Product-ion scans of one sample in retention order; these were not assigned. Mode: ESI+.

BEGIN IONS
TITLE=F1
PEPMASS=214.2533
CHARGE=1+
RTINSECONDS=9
122.8356 6
128.0242 6
154.0835 6
172.9615 6
205.1022 8
205.1728 10
205.1793 10
205.1891 46
205.2089 8
214.2533 100
END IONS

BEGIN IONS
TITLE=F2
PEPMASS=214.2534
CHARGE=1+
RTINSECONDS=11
78.0437 7
116.9149 6
123.8569 6
124.1071 6
199.0087 7
201.8819 11
205.1780 17
205.1864 38
205.2048 8
214.2530 100
END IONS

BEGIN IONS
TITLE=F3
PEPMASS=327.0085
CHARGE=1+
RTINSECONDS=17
98.9842 19
107.8927 7
174.9924 36
201.8809 11
205.1715 8
205.1914 32
249.8900 10
251.0002 100
274.2570 8
284.0701 24
END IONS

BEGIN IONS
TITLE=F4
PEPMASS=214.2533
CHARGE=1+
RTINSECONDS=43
51.9091 6
86.9712 6
88.8759 6
135.9266 6
184.2372 6
192.0074 6
201.8792 14
205.1671 7
205.1860 45
214.2531 100
END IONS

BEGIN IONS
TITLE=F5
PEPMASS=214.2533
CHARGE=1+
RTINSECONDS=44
68.9618 6
100.9126 5
118.8930 7
192.2384 6
201.8772 7
204.7898 7
205.1797 14
205.1894 33
205.2077 6
214.2530 100
END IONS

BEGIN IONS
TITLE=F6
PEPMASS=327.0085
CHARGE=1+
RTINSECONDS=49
98.9843 21
131.0251 9
136.8636 7
174.9925 43
201.8762 13
205.1864 53
251.0000 100
253.0807 8
274.2635 7
284.0701 22
END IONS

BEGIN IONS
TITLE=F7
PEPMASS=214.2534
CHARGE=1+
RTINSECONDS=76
155.9467 6
178.8663 6
188.7942 6
190.8789 5
199.7988 5
201.8763 10
205.1067 10
205.1929 41
209.0325 6
214.2531 100
END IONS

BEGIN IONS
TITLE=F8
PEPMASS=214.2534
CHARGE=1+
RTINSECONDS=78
89.0158 6
94.9159 6
127.1198 6
160.1567 6
178.1122 6
201.8741 12
205.1920 16
205.2028 28
205.2146 8
214.2529 100
END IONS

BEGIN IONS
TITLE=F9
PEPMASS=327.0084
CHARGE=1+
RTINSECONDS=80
98.9843 15
163.1709 8
174.9923 39
201.8730 10
205.1913 46
212.1306 7
251.0001 100
284.0693 20
309.7119 7
319.8592 7
END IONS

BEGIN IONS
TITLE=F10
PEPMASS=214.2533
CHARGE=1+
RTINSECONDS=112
97.0112 7
134.8949 7
189.0260 7
195.1386 7
201.8645 10
205.1568 8
205.1797 16
205.1906 44
205.2050 11
214.2529 100
END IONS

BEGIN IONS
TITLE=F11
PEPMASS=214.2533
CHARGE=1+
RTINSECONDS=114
89.8881 7
125.8555 6
199.1002 6
201.8654 7
205.1035 8
205.1673 6
205.1784 9
205.1892 36
205.2104 11
214.2530 100
END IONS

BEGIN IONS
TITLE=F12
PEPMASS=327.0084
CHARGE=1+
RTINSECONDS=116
98.9844 25
174.9923 42
201.8655 16
205.1826 9
205.1899 42
251.0002 100
274.2467 10
283.2789 7
284.0699 25
302.3601 7
END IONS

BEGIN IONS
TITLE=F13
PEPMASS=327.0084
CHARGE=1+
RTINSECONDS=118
98.9843 17
174.9922 42
201.8650 11
205.1051 10
205.1700 8
205.1821 20
205.1896 42
251.0000 100
274.2593 8
284.0691 23
END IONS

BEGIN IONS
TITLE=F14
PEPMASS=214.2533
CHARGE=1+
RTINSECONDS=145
84.9659 6
115.9685 7
124.1427 7
181.2238 7
201.8601 13
205.1794 25
205.1889 41
205.2103 9
210.8988 6
214.2530 100
END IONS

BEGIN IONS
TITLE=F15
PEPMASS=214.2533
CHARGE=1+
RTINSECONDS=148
58.8979 6
68.9210 6
98.9021 7
114.8986 7
187.1486 6
189.1761 6
201.8616 10
205.1734 12
205.1834 46
214.2529 100
END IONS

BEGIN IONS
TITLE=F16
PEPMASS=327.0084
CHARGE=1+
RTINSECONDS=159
98.9842 25
174.9922 44
201.8592 10
205.1091 7
205.1746 8
205.1839 16
205.1937 39
251.0000 100
274.2562 7
284.0697 21
END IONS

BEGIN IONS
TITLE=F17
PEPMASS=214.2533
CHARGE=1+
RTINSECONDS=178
74.8875 7
77.8782 7
125.8456 7
130.0868 6
201.8582 11
205.1671 10
205.1765 11
205.1867 42
205.2068 6
214.2528 100
END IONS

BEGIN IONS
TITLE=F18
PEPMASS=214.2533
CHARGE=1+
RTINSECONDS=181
60.0198 7
143.9897 7
194.8953 7
201.8600 9
203.7776 8
205.1030 9
205.1793 13
205.1890 44
205.2062 10
214.2529 100
END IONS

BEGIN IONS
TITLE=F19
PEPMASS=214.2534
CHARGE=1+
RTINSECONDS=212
100.9116 6
162.8383 6
168.1073 6
194.1237 6
205.0512 6
205.0989 10
205.1756 15
205.1849 39
205.2028 8
214.2530 100
END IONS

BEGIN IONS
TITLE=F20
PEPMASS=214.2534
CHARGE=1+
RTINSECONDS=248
81.0041 5
121.9725 6
136.0315 6
138.9061 6
160.8601 6
205.0956 6
205.1707 17
205.1803 36
212.1526 6
214.2529 100
END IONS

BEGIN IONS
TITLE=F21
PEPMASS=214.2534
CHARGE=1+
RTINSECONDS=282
76.9155 7
143.9678 6
166.7942 6
194.9539 7
201.8587 10
205.1676 9
205.1765 40
205.1936 7
205.2617 6
214.2529 100
END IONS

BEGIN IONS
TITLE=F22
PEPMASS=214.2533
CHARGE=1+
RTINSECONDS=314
58.0317 7
58.9715 6
75.9400 6
87.9685 7
152.9854 6
201.8556 9
205.0971 8
205.1827 46
205.1921 11
214.2530 100
END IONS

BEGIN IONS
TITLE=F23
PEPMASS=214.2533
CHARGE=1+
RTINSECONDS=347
62.8894 6
92.1161 7
102.8567 6
155.8155 6
163.9101 6
172.9125 7
201.8527 12
205.1769 48
205.2618 7
214.2531 100
END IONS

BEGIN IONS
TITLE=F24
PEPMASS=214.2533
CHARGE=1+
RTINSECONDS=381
67.9524 7
83.9943 7
102.8581 7
126.9841 8
129.8967 7
169.1859 7
184.8900 6
201.8531 13
205.1806 47
214.2529 100
END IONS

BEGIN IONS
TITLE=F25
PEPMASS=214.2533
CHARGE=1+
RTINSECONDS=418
51.9118 8
92.9546 7
101.0549 8
113.1290 7
144.0819 8
162.8168 7
201.8576 10
205.0976 9
205.1828 47
214.2531 100
END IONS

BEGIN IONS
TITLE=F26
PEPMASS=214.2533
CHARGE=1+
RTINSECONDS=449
78.9230 6
85.0974 7
141.0295 7
184.0013 7
201.8556 11
205.0957 9
205.1712 18
205.1813 43
205.1954 8
214.2530 100
END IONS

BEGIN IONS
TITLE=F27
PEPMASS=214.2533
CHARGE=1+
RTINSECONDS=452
57.0531 6
76.1026 6
98.0856 7
197.0145 7
201.8554 11
205.0950 9
205.1712 7
205.1804 42
205.1967 11
214.2531 100
END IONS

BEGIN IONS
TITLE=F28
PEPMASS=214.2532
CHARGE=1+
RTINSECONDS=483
89.0592 6
144.9426 6
156.8873 7
175.1344 6
202.8520 8
205.1781 48
205.1868 13
214.2529 100
END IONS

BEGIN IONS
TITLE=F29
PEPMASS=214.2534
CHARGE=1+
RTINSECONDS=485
59.9880 7
71.0174 7
71.8771 6
142.9372 8
164.8590 7
187.1704 6
201.8500 14
205.1786 54
214.2530 100
END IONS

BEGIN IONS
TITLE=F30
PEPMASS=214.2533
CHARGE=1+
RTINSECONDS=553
104.8942 6
107.0727 7
150.8745 6
201.8420 11
205.0908 9
205.1664 17
205.1761 46
205.1933 8
205.2622 7
214.2529 100
END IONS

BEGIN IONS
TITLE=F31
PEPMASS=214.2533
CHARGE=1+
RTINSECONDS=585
99.0258 7
141.0010 6
155.0458 6
201.8448 7
205.1449 7
205.1620 10
205.1731 39
205.1906 8
209.9930 6
214.2530 100
END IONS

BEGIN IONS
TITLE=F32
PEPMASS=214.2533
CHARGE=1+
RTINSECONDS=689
50.0218 7
55.9014 6
58.0187 6
141.0769 6
166.1627 7
205.0901 9
205.1645 19
205.1743 43
205.1901 6
214.2530 100
END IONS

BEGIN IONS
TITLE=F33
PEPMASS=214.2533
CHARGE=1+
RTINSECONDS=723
57.0500 6
64.0719 6
123.9926 7
125.1115 6
168.8076 6
169.2169 6
173.8069 7
201.8346 12
205.1696 50
214.2529 100
END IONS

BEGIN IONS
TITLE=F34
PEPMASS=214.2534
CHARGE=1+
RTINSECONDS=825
66.9956 8
166.8936 7
195.8248 8
201.8401 13
203.0452 7
205.1671 20
205.1767 39
205.1879 11
205.2622 7
214.2531 100
END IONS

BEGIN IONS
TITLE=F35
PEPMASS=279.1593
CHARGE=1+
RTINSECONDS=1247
110.0197 6
149.0233 100
165.9110 9
183.7852 6
201.8332 8
205.1617 43
231.0701 6
260.7976 6
265.1363 6
274.2632 9
END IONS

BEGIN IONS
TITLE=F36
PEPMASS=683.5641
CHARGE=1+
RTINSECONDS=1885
205.1558 6
236.1491 15
428.3363 74
429.3398 12
446.3472 77
447.3506 14
454.3524 45
455.3556 7
472.3630 30
683.5631 100
END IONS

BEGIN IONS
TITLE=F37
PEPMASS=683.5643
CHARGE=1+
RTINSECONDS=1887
236.1493 17
428.3366 73
429.3400 13
446.3474 81
447.3511 14
454.3524 47
455.3558 8
472.3630 31
473.3667 6
683.5635 100
END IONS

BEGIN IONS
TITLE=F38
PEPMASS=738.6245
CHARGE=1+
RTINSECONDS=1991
201.8465 6
205.1597 27
284.0699 19
329.7319 6
448.8011 6
465.3591 38
467.3737 100
472.4651 7
549.4872 41
646.2696 8
END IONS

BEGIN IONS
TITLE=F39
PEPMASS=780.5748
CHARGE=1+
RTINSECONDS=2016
205.1413 5
205.1573 11
205.1667 21
205.1780 9
284.0694 17
329.6997 6
372.4394 5
646.2090 7
693.5049 100
739.6257 5
END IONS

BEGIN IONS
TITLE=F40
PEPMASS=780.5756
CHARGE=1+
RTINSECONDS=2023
205.1565 7
205.1664 21
205.2516 4
284.0698 12
373.3243 4
472.4895 5
537.5843 4
646.2202 5
653.7623 4
693.5060 100
END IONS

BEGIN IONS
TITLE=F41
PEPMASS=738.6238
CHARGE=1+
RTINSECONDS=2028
201.8492 8
205.1445 6
205.1617 30
205.2463 6
284.0688 15
448.7430 6
465.3570 41
467.3719 100
549.4861 37
646.1807 7
END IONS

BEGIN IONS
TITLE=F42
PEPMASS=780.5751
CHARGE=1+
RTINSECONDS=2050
205.1572 10
205.1664 37
284.0700 20
389.4315 9
472.4693 9
617.1019 9
646.1626 9
693.5110 14
694.5093 100
726.9925 8
END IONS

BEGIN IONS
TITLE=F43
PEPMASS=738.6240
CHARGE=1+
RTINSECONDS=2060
201.8534 10
205.0769 11
205.1624 44
205.2477 12
284.0696 26
465.3569 41
467.3734 100
472.4417 12
549.4876 40
646.1583 9
END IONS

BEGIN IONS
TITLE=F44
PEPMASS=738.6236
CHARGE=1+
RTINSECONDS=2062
201.8544 13
205.0782 9
205.1635 39
205.2484 8
284.0699 19
465.3570 33
467.3728 100
472.4291 7
549.4875 45
646.1717 12
END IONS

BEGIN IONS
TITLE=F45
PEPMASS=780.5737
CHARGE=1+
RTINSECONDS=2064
205.1491 9
205.1654 33
205.2504 7
284.0688 17
448.7158 8
472.4544 8
646.1600 10
693.5097 8
694.5084 100
715.6656 8
END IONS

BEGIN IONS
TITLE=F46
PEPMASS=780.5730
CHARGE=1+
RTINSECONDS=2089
201.8582 4
205.1620 18
249.8934 3
284.0693 10
472.4594 3
537.5456 4
646.2131 6
693.5062 100
739.3342 3
END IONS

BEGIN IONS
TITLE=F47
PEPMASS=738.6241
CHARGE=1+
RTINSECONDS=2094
201.8594 10
205.1671 39
205.2531 9
284.0693 24
329.7002 8
465.3567 35
467.3731 100
549.4878 39
584.9146 8
646.2201 11
END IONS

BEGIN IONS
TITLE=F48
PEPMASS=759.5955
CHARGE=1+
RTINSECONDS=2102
236.1495 6
456.3688 21
457.3722 25
474.3796 21
475.3829 27
502.3533 11
503.3564 18
520.3643 7
521.3672 12
759.5964 100
END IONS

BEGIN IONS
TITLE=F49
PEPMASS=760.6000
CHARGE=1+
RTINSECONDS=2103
205.1693 12
456.3678 30
457.3716 30
458.3744 21
474.3782 24
475.3820 28
476.3846 23
503.3555 17
504.3569 15
760.5992 100
END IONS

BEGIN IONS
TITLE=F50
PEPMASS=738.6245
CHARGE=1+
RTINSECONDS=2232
205.0924 7
205.1778 40
205.2625 8
284.0698 20
418.5093 8
439.3423 11
465.3579 34
467.3736 100
549.4881 43
646.0939 10
END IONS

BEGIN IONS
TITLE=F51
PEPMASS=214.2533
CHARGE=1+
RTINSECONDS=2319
52.9745 6
88.0141 7
146.9651 8
201.8703 17
205.0917 9
205.1776 51
205.2637 10
214.2529 100
END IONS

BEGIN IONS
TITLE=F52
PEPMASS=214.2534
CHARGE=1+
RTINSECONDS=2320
78.0115 6
88.0213 7
107.1248 8
138.9649 7
201.8685 10
205.1588 7
205.1711 9
205.1806 47
208.9002 7
214.2531 100
END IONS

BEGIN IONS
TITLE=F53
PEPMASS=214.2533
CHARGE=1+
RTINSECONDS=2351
56.9345 7
105.8825 7
190.7793 6
201.8665 13
205.0906 8
205.1579 12
205.1755 48
205.1948 9
205.2605 8
214.2530 100
END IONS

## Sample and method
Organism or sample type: Chlorella sorokiniana
Acquired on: LTQ Orbitrap
Extract: acetonitrile
Material: culture
Study: Thesis - Chapter 3: Extraction Solvent
MassIVE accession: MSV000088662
